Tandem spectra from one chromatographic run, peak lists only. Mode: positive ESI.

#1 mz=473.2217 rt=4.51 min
	147.0202=12
	147.1167=4
	165.0300=5
	210.9909=3
	229.0016=5
	305.0340=6
	361.0959=13
	417.1590=100
	473.2215=45

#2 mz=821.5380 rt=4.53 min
	184.0727=10
	201.1584=6
	219.1745=20
	350.1710=44
	512.2772=6
	568.3364=39
	568.3726=6
	614.4149=6
	616.1745=12
	617.1883=6
	618.1830=7
	762.4745=6
	786.5034=100
	804.5075=17

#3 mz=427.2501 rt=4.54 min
	88.1134=2
	100.1142=2
	101.1134=1
	121.1023=1
	164.9849=18
	165.0899=1
	178.9996=23
	247.0642=16
	261.0851=7
	263.0440=2
	329.1239=2
	329.1448=2
	344.9717=1
	427.2516=100

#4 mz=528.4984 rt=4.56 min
	59.0610=2
	88.1146=12
	100.1127=43
	419.3564=15
	429.3936=2
	461.3676=16
	475.4747=4
	479.3893=17
	528.4990=100

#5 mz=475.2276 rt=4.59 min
	147.0209=7
	165.0316=3
	211.9961=3
	279.1136=5
	305.0333=4
	335.1797=7
	361.0927=5
	362.0974=4
	363.0916=3
	363.1079=6
	417.1576=17
	418.1606=28
	419.1651=100
	475.2283=68

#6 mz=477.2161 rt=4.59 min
	159.0808=3
	193.0414=2
	213.1643=4
	215.1430=10
	223.0519=16
	243.1740=4
	271.2055=19
	279.1154=28
	305.0347=14
	335.1779=51
	361.0974=38
	417.1597=100
	477.2183=6

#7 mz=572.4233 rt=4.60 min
	100.1121=9
	305.0223=3
	335.1794=8
	361.0970=5
	361.1892=7
	414.2806=3
	417.1562=21
	417.2474=8
	471.8052=3
	473.3156=12
	554.5090=6
	555.3956=3
	555.4755=6
	572.4219=100

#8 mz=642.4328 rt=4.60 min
	119.0876=5
	239.2372=5
	385.2956=7
	487.3421=4
	505.3569=11
	509.1881=5
	512.1935=9
	513.1981=8
	568.2559=5
	569.2637=10
	624.3190=6
	625.3220=100
	625.4037=27
	642.4319=22

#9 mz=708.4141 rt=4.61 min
	88.1131=34
	509.1842=1
	565.2446=1
	621.3090=11
	706.1566=3
	708.4070=100

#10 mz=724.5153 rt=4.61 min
	100.1127=3
	102.1284=43
	103.1322=15
	184.0720=15
	565.2446=2
	567.2573=4
	621.3145=5
	622.3165=8
	623.3154=26
	667.1962=3
	683.2219=100
	722.1315=3

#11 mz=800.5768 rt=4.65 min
	180.1506=2
	184.0736=20
	621.3071=3
	641.5190=3
	782.5659=74
	800.5721=100

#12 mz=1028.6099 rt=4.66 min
	391.2856=2
	509.1837=6
	565.2469=8
	621.3093=100
	638.3356=34
	1028.6061=13

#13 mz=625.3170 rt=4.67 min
	223.0500=2
	224.0566=2
	456.1350=4
	457.1365=2
	509.1852=13
	511.1904=3
	512.1781=4
	512.2017=4
	513.1953=14
	565.2488=19
	568.2543=3
	568.2744=3
	569.2603=12
	625.3193=100

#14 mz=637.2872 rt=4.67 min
	271.2026=3
	335.1803=13
	453.1219=12
	509.1797=34
	565.2431=30
	581.2476=13
	620.4919=2
	621.3061=100
	622.3099=11

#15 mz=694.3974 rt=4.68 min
	74.0985=12
	184.0731=1
	509.1829=1
	565.2473=1
	579.5317=11
	621.3052=6
	622.3149=1
	692.1674=1
	694.3990=100

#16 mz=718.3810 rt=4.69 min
	97.0773=18
	98.0972=13
	184.0716=20
	185.0743=7
	520.5043=6
	538.5157=13
	538.5384=9
	556.5193=8
	556.5411=18
	616.1926=6
	617.1746=19
	621.3109=7
	701.5062=5
	718.3843=100

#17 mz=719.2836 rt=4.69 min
	99.0925=2
	124.9999=1
	184.0729=36
	325.0898=1
	391.1316=1
	451.1506=1
	463.3251=1
	557.5270=1
	659.2419=1
	659.2636=1
	701.5560=5
	719.2756=100

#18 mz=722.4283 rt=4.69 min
	60.0831=1
	100.1131=4
	101.1120=2
	102.1289=34
	433.1571=1
	509.1860=3
	565.2467=3
	621.3090=44
	622.3117=1
	623.3167=3
	722.4235=100

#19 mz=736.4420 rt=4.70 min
	74.0978=1
	116.1074=3
	116.1446=37
	184.0755=1
	454.3043=2
	509.1722=2
	510.1826=1
	618.1877=1
	621.2922=1
	621.3082=5
	622.3174=2
	623.3172=4
	676.4163=1
	736.4401=100

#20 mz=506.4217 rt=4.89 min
	88.0773=25
	88.1131=100
	100.1135=3
	116.1066=4
	116.1452=3
	386.3574=2
	404.3605=2
	418.3789=9
	423.2341=3
	428.3567=4
	446.3443=4
	446.3733=21

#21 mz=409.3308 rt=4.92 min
	149.0231=100
	150.0266=50
	151.0764=5
	165.0928=7
	167.0343=16
	168.0358=4
	177.0901=7
	233.1546=5
	279.1591=5
	279.1923=4
	280.1606=10
	326.2076=6
	392.2900=74
	409.3305=38

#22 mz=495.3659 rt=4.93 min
	102.1262=5
	153.0533=10
	281.1697=3
	301.1290=3
	391.3576=6
	391.3856=2
	413.2651=100
	419.3468=50
	419.3663=11
	461.3633=4
	495.3679=56

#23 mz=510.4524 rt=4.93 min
	88.1136=83
	100.1145=18
	121.1010=4
	177.0868=11
	184.0684=10
	184.0762=3
	223.1340=5
	241.2181=4
	355.3053=9
	423.3453=26
	451.4598=12
	469.3782=14
	493.4479=5
	510.4449=100

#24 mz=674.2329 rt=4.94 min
	555.1625=5
	614.1810=100
	616.1747=67
	638.1563=3
	674.2230=14

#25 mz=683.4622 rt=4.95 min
	59.0633=9
	265.2693=3
	414.2806=5
	510.2109=8
	511.1901=3
	567.2412=10
	610.2596=4
	622.2897=11
	623.1785=7
	623.1962=4
	623.3128=25
	623.3588=3
	623.4490=10
	683.4584=100

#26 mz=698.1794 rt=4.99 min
	498.1491=2
	514.4592=12
	515.4614=24
	521.1392=12
	594.1678=19
	638.1571=100
	638.4501=17
	639.4503=51
	656.1740=5
	698.1781=50

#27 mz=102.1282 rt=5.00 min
	57.0718=1
	58.0680=4
	60.0475=40
	60.0842=26
	72.0832=1
	74.0983=3
	102.1296=100

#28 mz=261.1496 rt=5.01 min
	98.9747=100
	99.0069=6
	99.9786=33
	140.0037=29
	141.0056=45
	158.9988=17
	160.0017=29
	160.0336=60
	177.0771=16
	200.9779=17
	201.0029=4
	201.0579=17
	219.1271=4
	220.1123=13

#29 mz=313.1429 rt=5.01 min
	91.0551=83
	100.1117=2
	149.0223=100
	185.1243=4
	205.0854=40
	296.1544=6
	313.1408=59

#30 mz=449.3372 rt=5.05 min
	59.0631=71
	306.1595=3
	350.3383=18
	366.2074=2
	449.3386=100

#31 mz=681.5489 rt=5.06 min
	271.2107=1
	335.1833=1
	468.4650=1
	468.4913=1
	474.4682=2
	492.4749=2
	498.4810=15
	509.1827=3
	565.2515=2
	621.3078=11
	622.4793=24
	636.3245=1
	639.3008=1
	681.5511=100

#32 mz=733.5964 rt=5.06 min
	184.0732=28
	675.5424=100
	733.5944=18

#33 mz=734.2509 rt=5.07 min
	184.0740=5
	616.1763=100
	674.2294=21
	675.5480=3
	676.5451=22
	734.2458=7

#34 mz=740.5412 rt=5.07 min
	88.1138=6
	385.2867=3
	519.3661=3
	616.4036=5
	638.4375=3
	638.4655=4
	639.4610=3
	680.5717=3
	682.5573=4
	697.5179=19
	698.5256=17
	709.5155=4
	722.5134=6
	740.5316=100

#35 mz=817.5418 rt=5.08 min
	163.1106=5
	219.1740=11
	470.2263=4
	503.2867=3
	576.2647=20
	632.3275=38
	688.3949=73
	697.5184=4
	713.4873=6
	744.4589=17
	757.5492=2
	759.5718=2
	800.5164=6
	817.5486=100

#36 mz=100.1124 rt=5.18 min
	53.0419=4
	55.0575=100
	83.0876=77
	100.1145=73

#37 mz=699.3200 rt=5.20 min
	184.0709=4
	499.1734=3
	522.1250=3
	522.1475=11
	551.1793=4
	595.1753=20
	616.1696=2
	638.1476=8
	639.1550=100
	657.1693=4
	657.2069=4
	682.4046=2

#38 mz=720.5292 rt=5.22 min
	100.1129=2
	184.0727=8
	185.0768=2
	461.7865=2
	500.4803=5
	518.4982=5
	621.3493=4
	636.4106=1
	680.4363=3
	690.9880=4
	691.0167=1
	691.4899=1
	718.2264=1
	720.5330=100

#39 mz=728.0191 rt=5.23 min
	184.0719=5
	360.9869=1
	459.1937=1
	469.2784=5
	500.4641=3
	500.4949=2
	518.4913=8
	518.5136=2
	553.3944=2
	651.3901=1
	695.3928=2
	695.4384=1
	698.4850=4
	728.0201=100

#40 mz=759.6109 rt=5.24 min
	184.0730=26
	701.5584=100
	759.6073=21

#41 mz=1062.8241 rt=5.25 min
	184.0716=21
	446.4063=2
	540.4743=8
	616.1667=12
	617.1633=2
	617.1943=3
	664.4612=7
	664.4900=3
	701.5582=100
	702.5410=2
	723.5391=94
	724.5544=10
	1045.5399=9
	1062.8107=51

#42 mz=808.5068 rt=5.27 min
	184.0684=3
	540.4769=5
	616.1840=2
	617.1791=6
	617.2017=2
	623.5007=57
	662.4583=2
	663.4791=7
	664.4689=9
	704.2875=2
	723.5400=26
	749.4904=2
	790.5548=2
	808.5111=100

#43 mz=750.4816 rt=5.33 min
	100.1133=4
	184.0742=2
	539.2546=1
	566.4887=1
	567.4952=5
	595.3184=4
	616.1807=2
	617.1788=9
	632.1834=2
	651.3762=5
	690.4863=1
	691.4875=10
	723.5510=2
	750.4865=100

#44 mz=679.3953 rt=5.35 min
	59.0631=17
	184.0721=34
	185.0766=11
	186.0780=6
	560.1578=6
	617.1631=10
	617.1841=5
	617.2148=4
	618.1805=18
	619.1870=100
	621.3383=8
	621.3787=3

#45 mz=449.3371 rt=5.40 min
	59.0632=55
	85.1068=1
	165.0898=3
	166.0957=3
	206.1269=1
	350.3429=16
	431.3797=23
	449.3404=100

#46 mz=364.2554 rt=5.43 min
	84.0791=5
	88.1104=5
	102.1281=6
	162.9447=24
	184.0695=9
	222.0186=14
	263.1440=15
	264.2705=6
	281.1503=13
	281.1941=8
	304.1917=4
	355.2447=15
	355.2550=14
	364.2527=100

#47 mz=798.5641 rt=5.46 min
	149.0222=3
	167.0342=1
	184.0728=10
	261.1466=1
	279.1617=1
	391.2817=15
	408.3114=1
	614.4806=1
	615.4846=1
	615.5037=1
	713.5579=1
	739.4802=2
	754.5235=1
	798.5598=100

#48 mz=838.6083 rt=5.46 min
	184.0734=10
	753.5206=2
	780.5505=100
	838.6027=29

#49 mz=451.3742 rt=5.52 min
	59.0628=9
	100.1126=3
	151.0737=6
	177.0835=4
	251.1625=4
	279.1915=4
	293.2182=4
	321.2394=7
	352.3558=100
	373.3186=11
	391.3266=4
	392.2821=4
	409.3328=15
	451.3697=71

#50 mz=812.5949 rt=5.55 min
	184.0724=11
	339.2874=4
	340.2929=6
	341.2951=2
	552.5004=3
	625.5159=13
	626.5198=22
	627.5222=100
	752.5142=4
	754.5356=40
	794.6034=4

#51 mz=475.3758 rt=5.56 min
	134.0584=6
	165.0926=8
	277.2201=10
	307.1047=9
	307.1125=9
	363.1757=5
	363.1972=5
	399.3744=21
	415.2756=13
	417.3634=24
	419.2247=8
	427.3326=11
	429.3719=44
	475.3726=100

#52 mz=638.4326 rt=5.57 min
	88.0762=2
	88.1132=22
	223.0522=1
	279.1133=1
	335.1765=2
	453.1226=2
	495.2614=1
	509.1827=8
	551.3250=2
	565.2463=6
	621.3077=44
	638.4310=100

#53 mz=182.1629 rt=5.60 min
	57.0511=5
	82.0617=4
	84.0810=36
	99.0936=8
	101.1061=3
	123.0966=21
	140.0510=9
	140.0811=12
	141.1003=9
	182.1631=100

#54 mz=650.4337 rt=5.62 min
	100.1131=12
	533.4349=2
	551.3303=8
	632.1742=2
	650.4323=100

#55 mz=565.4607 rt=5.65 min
	59.0633=26
	175.1456=2
	177.0885=2
	264.2769=3
	345.2849=3
	411.3572=3
	429.3784=27
	489.3972=95
	505.4493=5
	548.3914=2
	565.4549=100

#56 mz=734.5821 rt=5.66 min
	184.0730=13
	264.2720=6
	265.2489=4
	282.2778=9
	536.5012=10
	554.5119=48
	557.1813=4
	572.5260=100
	593.4596=7
	609.2673=4
	616.1730=86
	617.1824=7
	635.3629=95
	674.2230=15

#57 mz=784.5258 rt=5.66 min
	184.0724=31
	186.0791=2
	203.1437=3
	219.1742=100
	313.2802=3
	599.4773=4
	599.5074=9
	599.5366=2
	604.3038=3
	766.5353=6
	767.5239=2

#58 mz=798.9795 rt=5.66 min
	184.0728=16
	184.0781=5
	327.2910=13
	328.2908=9
	391.2704=5
	391.2829=26
	613.5180=100
	613.5404=5
	613.5516=6
	614.5225=84
	709.5515=3
	778.5218=10

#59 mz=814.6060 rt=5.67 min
	184.0734=12
	755.4643=2
	756.5527=100
	814.6027=22

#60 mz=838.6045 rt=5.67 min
	184.0732=12
	577.5190=4
	578.5201=21
	653.5403=2
	780.5530=100
	838.5976=35

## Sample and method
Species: Homo sapiens
Study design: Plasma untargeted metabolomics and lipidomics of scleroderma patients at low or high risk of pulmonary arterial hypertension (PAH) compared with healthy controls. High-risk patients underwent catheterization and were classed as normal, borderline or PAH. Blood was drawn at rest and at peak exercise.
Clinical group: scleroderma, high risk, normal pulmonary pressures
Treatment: peak exercise
Material: plasma
Method: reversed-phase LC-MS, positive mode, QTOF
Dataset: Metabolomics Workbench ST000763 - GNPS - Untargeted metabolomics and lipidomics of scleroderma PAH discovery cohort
